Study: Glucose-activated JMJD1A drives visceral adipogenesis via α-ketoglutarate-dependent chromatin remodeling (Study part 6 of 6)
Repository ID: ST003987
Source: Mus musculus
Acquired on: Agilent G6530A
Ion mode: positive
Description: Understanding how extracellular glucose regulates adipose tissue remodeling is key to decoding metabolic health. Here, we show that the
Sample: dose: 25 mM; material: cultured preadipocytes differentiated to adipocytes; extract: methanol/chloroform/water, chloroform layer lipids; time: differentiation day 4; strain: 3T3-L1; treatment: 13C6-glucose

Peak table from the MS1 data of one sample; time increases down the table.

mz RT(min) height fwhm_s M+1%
424.262 14.62 4.8e2 27 -
101.108 14.63 6.6e2 23 -
444.406 14.63 2.8e2 9 -
537.573 14.64 4.2e2 10 -
147.065 14.64 3.6e2 26 -
205.144 14.64 3.0e2 19 -
282.279 14.65 4.3e2 12 -
297.244 14.65 4.1e2 21 -
183.090 14.65 3.8e2 7 -
163.134 14.65 3.3e2 10 -
822.746 14.65 2.9e2 19 -
128.107 14.65 2.8e2 13 -
150.026 14.66 6.8e2 15 -
339.342 14.66 5.4e2 7 -
284.295 14.68 6.2e2 4 -
771.700 14.69 7.0e2 7 68
448.282 14.69 3.5e2 8 -
770.685 14.70 5.0e2 5 -
775.713 14.70 3.9e2 5 -
123.054 14.70 3.0e2 17 -
235.167 14.71 2.9e2 11 -
406.217 14.72 3.7e2 25 -
252.187 14.73 7.9e2 53 -
435.320 14.73 3.8e2 19 -
820.713 14.75 8.4e2 9 58
846.720 14.75 4.3e2 4 69
803.730 14.75 4.1e2 4 -
127.080 14.75 3.5e2 9 -
249.206 14.75 2.8e2 8 -
797.709 14.76 1.2e3 6 62
799.720 14.76 9.4e2 5 53
814.679 14.76 6.8e2 7 -
805.716 14.76 5.4e2 7 -
832.736 14.76 4.6e2 9 77
197.081 14.76 3.6e2 5 -
165.075 14.76 3.5e2 7 -
808.726 14.76 3.0e2 12 57
822.733 14.77 4.4e2 13 -
448.290 14.77 4.2e2 8 -
839.667 14.77 3.2e2 4 -
